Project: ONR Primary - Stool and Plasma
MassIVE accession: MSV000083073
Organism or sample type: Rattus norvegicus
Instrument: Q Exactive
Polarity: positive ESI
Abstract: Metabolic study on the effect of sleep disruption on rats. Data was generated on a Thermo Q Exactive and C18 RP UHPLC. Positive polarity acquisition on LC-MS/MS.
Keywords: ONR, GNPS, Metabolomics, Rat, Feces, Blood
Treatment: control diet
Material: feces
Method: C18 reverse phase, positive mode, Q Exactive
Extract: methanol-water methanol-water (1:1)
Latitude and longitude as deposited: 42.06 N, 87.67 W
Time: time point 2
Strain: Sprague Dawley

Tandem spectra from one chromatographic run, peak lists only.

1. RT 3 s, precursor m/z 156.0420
55.9351 (17), 72.9378 (361), 74.0970 (144), 90.9482 (202), 92.9489 (20), 96.9378 (17), 108.9585 (56), 113.9640 (551), 114.9650 (49), 115.9643 (70), 130.0629 (133), 131.9743 (380), 132.9593 (28), 132.9777 (19), 152.0088 (18), 156.0421 (999)

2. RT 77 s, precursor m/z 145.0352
84.9602 (121), 97.0080 (99), 117.0703 (32), 122.0194 (999), 145.0353 (44)

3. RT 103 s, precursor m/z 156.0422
55.9350 (62), 72.9378 (595), 74.0971 (189), 90.9483 (291), 113.9639 (999), 114.0548 (58), 114.9654 (58), 115.9637 (81), 119.0231 (52), 131.9742 (621), 132.9588 (61), 132.9773 (76), 156.0419 (841)

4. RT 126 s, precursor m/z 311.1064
55.0550 (32), 101.0596 (57), 211.0532 (350), 311.1061 (999)

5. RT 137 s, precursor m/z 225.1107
111.0436 (56), 119.0857 (73), 161.0960 (109), 165.0905 (79), 179.1062 (75), 189.0917 (73), 207.1020 (161), 225.1099 (999)

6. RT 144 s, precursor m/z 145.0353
84.9603 (131), 97.0081 (91), 122.0195 (999), 145.0356 (52)

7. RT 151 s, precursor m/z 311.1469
60.9226 (47), 70.0658 (55), 84.0814 (53), 86.0970 (116), 133.1014 (59), 159.1169 (55), 183.1164 (49), 199.9431 (48), 265.1973 (66), 293.1363 (58), 293.1895 (54), 311.1458 (999)

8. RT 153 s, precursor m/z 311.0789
70.0659 (29), 80.0039 (27), 81.0706 (48), 84.0454 (26), 86.0969 (71), 100.9387 (32), 293.1360 (62), 293.1901 (50), 311.0789 (999)

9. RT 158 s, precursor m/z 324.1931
83.9077 (39), 84.0816 (54), 86.0970 (82), 151.8894 (44), 163.0870 (116), 181.0970 (999), 242.8224 (49)

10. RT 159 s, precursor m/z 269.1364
71.1000 (28), 81.0704 (51), 105.0705 (43), 114.0757 (36), 133.1015 (35), 156.9659 (29), 159.1162 (35), 195.1178 (45), 224.0902 (40), 247.0259 (112), 251.1787 (79), 265.9402 (41), 269.1356 (999)

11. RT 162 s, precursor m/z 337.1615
50.9332 (40), 64.8908 (48), 84.0812 (52), 86.0970 (70), 91.9514 (45), 131.1002 (59), 195.8206 (50), 334.1027 (58), 337.1621 (999)

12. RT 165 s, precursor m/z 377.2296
75.8729 (53), 86.0971 (74), 110.1180 (73), 243.0878 (98), 244.0951 (377), 245.0993 (52), 257.1044 (76), 377.2321 (999)

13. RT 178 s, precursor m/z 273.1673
67.9018 (48), 69.9823 (45), 70.0038 (41), 81.0704 (59), 86.0605 (89), 121.1014 (58), 145.1012 (79), 148.0754 (79), 164.9996 (102), 227.1431 (81), 227.1798 (50), 255.2101 (165), 273.1659 (999)

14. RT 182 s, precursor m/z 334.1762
67.0550 (95), 69.0705 (93), 79.0548 (89), 81.0705 (140), 93.0704 (89), 95.0861 (195), 107.0860 (109), 109.1013 (107), 121.1012 (140), 145.1013 (106), 274.1547 (727), 280.2632 (223), 298.2744 (132), 315.1946 (220), 316.1655 (752), 316.1975 (126), 316.2848 (210), 334.1730 (999)

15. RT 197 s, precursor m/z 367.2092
70.0658 (42), 81.0706 (37), 84.0812 (37), 91.0547 (43), 105.0705 (52), 121.0653 (36), 123.1169 (36), 131.0856 (53), 183.1171 (51), 254.9246 (34), 275.1254 (37), 303.8953 (33), 312.2313 (53), 330.2440 (52), 348.2541 (84), 349.1997 (95), 358.2501 (35), 367.2096 (999)

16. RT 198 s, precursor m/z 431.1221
86.0971 (186), 87.1002 (57), 109.1014 (70), 161.9131 (58), 224.0659 (999), 234.0868 (91), 349.1482 (283)

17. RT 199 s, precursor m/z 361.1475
83.0225 (75), 107.0497 (80), 109.0377 (76), 119.1312 (76), 139.0477 (578), 148.0734 (100), 181.0696 (276), 186.0656 (325), 204.0630 (999), 205.0682 (78), 271.1046 (305), 283.1028 (132), 301.1156 (769), 343.1512 (139), 361.1439 (766)

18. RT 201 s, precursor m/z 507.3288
59.9709 (39), 70.0655 (42), 86.0967 (75), 140.0685 (56), 454.2277 (56), 507.3299 (999)

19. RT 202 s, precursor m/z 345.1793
70.0658 (96), 81.0705 (40), 95.0861 (40), 109.1012 (40), 131.0857 (50), 145.1019 (48), 162.0892 (35), 174.1592 (36), 175.0744 (42), 178.0839 (133), 190.0842 (320), 202.0835 (119), 235.1481 (48), 276.0867 (37), 327.1669 (999), 327.2279 (53), 328.1711 (94), 345.1759 (803)

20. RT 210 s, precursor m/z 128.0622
53.0615 (43), 55.0550 (83), 59.9312 (55), 71.0500 (64), 81.0704 (111), 82.0657 (94), 102.1124 (54), 128.0623 (999)

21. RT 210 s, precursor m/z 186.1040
52.0132 (33), 56.0093 (32), 59.9475 (30), 79.0220 (37), 126.0915 (55), 131.0856 (93), 143.0856 (96), 145.0657 (59), 145.1017 (110), 148.0758 (63), 157.1008 (50), 159.1169 (68), 163.1145 (76), 169.1017 (56), 186.1040 (999)

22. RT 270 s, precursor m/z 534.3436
326.2100 (49), 344.2218 (227), 362.2323 (999), 363.2356 (101), 534.3370 (77)

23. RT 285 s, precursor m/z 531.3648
72.0882 (37), 75.9421 (41), 92.9279 (37), 96.9739 (36), 345.2401 (102), 429.2957 (65), 438.1289 (40), 531.3699 (999)

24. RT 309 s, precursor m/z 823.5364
51.0582 (47), 81.0704 (113), 98.8624 (55), 143.0189 (66), 160.0293 (73), 230.0114 (75), 268.9805 (70), 362.8946 (82), 413.2377 (97), 431.2467 (456), 449.2567 (999), 450.2589 (103)

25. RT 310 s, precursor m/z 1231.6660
224.0596 (79), 242.0694 (41), 331.1317 (83), 349.1432 (999), 350.1463 (69), 361.1432 (41), 367.1538 (484), 372.1593 (38), 385.1435 (96), 456.2173 (99), 510.2277 (108), 635.3144 (32)

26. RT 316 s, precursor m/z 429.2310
81.0704 (179), 84.0815 (88), 93.0703 (71), 95.0861 (157), 109.1015 (138), 123.1171 (74), 133.1008 (83), 135.1168 (69), 147.1167 (89), 157.1016 (79), 159.1169 (91), 173.1329 (66), 175.1485 (70), 189.1641 (72), 228.1952 (86), 337.9235 (66), 411.3235 (136), 429.2315 (999)

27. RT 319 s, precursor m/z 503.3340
69.0704 (857), 133.9166 (687), 175.0762 (828), 336.0697 (935), 390.4199 (999), 398.4514 (862), 450.8753 (849), 475.4254 (896)

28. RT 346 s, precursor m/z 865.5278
80.9484 (999), 82.9454 (80), 437.2621 (187), 473.2396 (406)

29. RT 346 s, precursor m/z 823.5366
53.9461 (46), 163.8055 (57), 165.1367 (60), 244.7355 (56), 348.8176 (79), 413.2375 (276), 429.2332 (162), 431.2447 (538), 447.2435 (405), 448.2458 (267), 449.2567 (999), 450.2614 (92), 467.2670 (268), 593.8087 (64), 648.4059 (72), 783.6003 (69)

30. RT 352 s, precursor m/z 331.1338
73.0337 (42), 81.0705 (48), 130.1297 (42), 175.1474 (54), 331.1331 (999)

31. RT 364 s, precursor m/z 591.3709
57.9608 (26), 77.9183 (30), 105.8914 (31), 235.9036 (35), 277.0887 (824), 278.0931 (52), 499.3224 (41), 505.4623 (36), 591.3712 (999)

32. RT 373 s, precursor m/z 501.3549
65.0703 (23), 67.9884 (23), 501.3598 (999)

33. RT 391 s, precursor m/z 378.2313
56.9656 (37), 193.8831 (34), 194.0121 (42), 204.1220 (33), 243.0903 (46), 310.3188 (36), 319.1944 (415), 320.1975 (39), 337.2046 (999), 338.2093 (105), 355.2152 (984), 356.2186 (79), 378.2290 (41)

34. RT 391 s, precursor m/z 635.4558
76.9079 (47), 88.0201 (44), 291.1888 (57), 319.1941 (304), 337.2040 (999), 355.2154 (971), 355.3928 (50), 378.2285 (50), 468.7733 (58)

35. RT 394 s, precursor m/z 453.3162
61.9589 (43), 75.0753 (43), 104.0570 (47), 107.0858 (55), 115.0366 (343), 147.1155 (49), 251.2838 (53), 261.3206 (58), 453.3189 (999)

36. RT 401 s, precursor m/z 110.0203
67.0550 (227), 67.9356 (36), 68.0583 (32), 68.9434 (32), 72.9377 (39), 77.9994 (45), 81.0704 (91), 86.0069 (44), 87.0045 (999), 88.0046 (146), 90.9481 (50), 96.0097 (202), 97.0100 (148), 105.0035 (35)

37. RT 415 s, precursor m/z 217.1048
54.9926 (49), 55.0697 (44), 125.0755 (60), 217.1046 (999)

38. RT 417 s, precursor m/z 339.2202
56.9656 (56), 81.0775 (17), 141.9322 (19), 170.9941 (22), 189.0065 (33), 321.2098 (341), 322.2132 (30), 339.2209 (999)

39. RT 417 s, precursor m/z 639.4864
321.2099 (319), 339.2205 (999), 340.2237 (78), 357.2312 (810), 358.2354 (74), 375.2410 (113), 380.2471 (60), 639.4882 (70)

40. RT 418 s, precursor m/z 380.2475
56.9654 (41), 80.9485 (86), 121.1010 (38), 147.1172 (31), 321.2097 (336), 338.1824 (36), 339.1832 (41), 339.2202 (999), 340.2246 (76), 357.2314 (644), 358.2341 (73), 362.2353 (60), 375.1816 (47), 375.2425 (64), 380.2432 (52)

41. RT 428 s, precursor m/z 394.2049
70.0659 (60), 269.0740 (30), 329.8062 (32), 333.0047 (31), 351.1620 (98), 353.1762 (250), 354.1837 (33), 363.9345 (30), 369.1739 (65), 371.1878 (999), 372.1913 (105), 374.7594 (36), 394.2052 (57)

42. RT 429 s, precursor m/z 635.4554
337.2047 (367), 355.2153 (999), 356.2186 (92), 373.2258 (211), 378.2307 (46), 635.4539 (107)

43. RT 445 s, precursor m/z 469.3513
57.9734 (48), 59.9091 (54), 103.0976 (65), 115.0366 (333), 127.1300 (58), 228.2892 (79), 377.6933 (78), 469.3497 (999)

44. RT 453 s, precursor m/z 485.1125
51.9376 (51), 58.9354 (58), 61.8897 (67), 155.0381 (62), 157.8521 (79), 177.0497 (65), 264.8438 (71), 440.2878 (76), 466.6844 (94), 485.1130 (999)

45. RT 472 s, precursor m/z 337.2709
57.9202 (40), 92.0704 (43), 97.0457 (46), 174.9889 (79), 189.0056 (207), 225.0412 (75), 333.9577 (53), 337.2709 (999)

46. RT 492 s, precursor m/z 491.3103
65.9733 (53), 67.0106 (57), 73.1025 (57), 141.0731 (74), 226.2116 (71), 264.9887 (66), 341.2420 (274), 424.2411 (68), 491.3104 (999)

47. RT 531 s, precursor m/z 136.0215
55.8912 (37), 72.9379 (71), 91.0546 (60), 95.0607 (70), 109.0762 (120), 116.0740 (47), 118.9210 (40), 136.0216 (999)

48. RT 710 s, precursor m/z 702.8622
88.9565 (34), 90.9771 (505), 104.0461 (34), 158.9639 (560), 226.9514 (999), 226.9740 (60), 294.9386 (39), 362.9252 (108)

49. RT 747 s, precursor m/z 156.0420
72.9377 (647), 74.0970 (113), 90.9481 (248), 108.9582 (67), 113.9638 (999), 114.9669 (78), 115.9640 (86), 130.0630 (102), 131.9742 (635), 132.9754 (45), 133.9750 (37), 156.0419 (737)
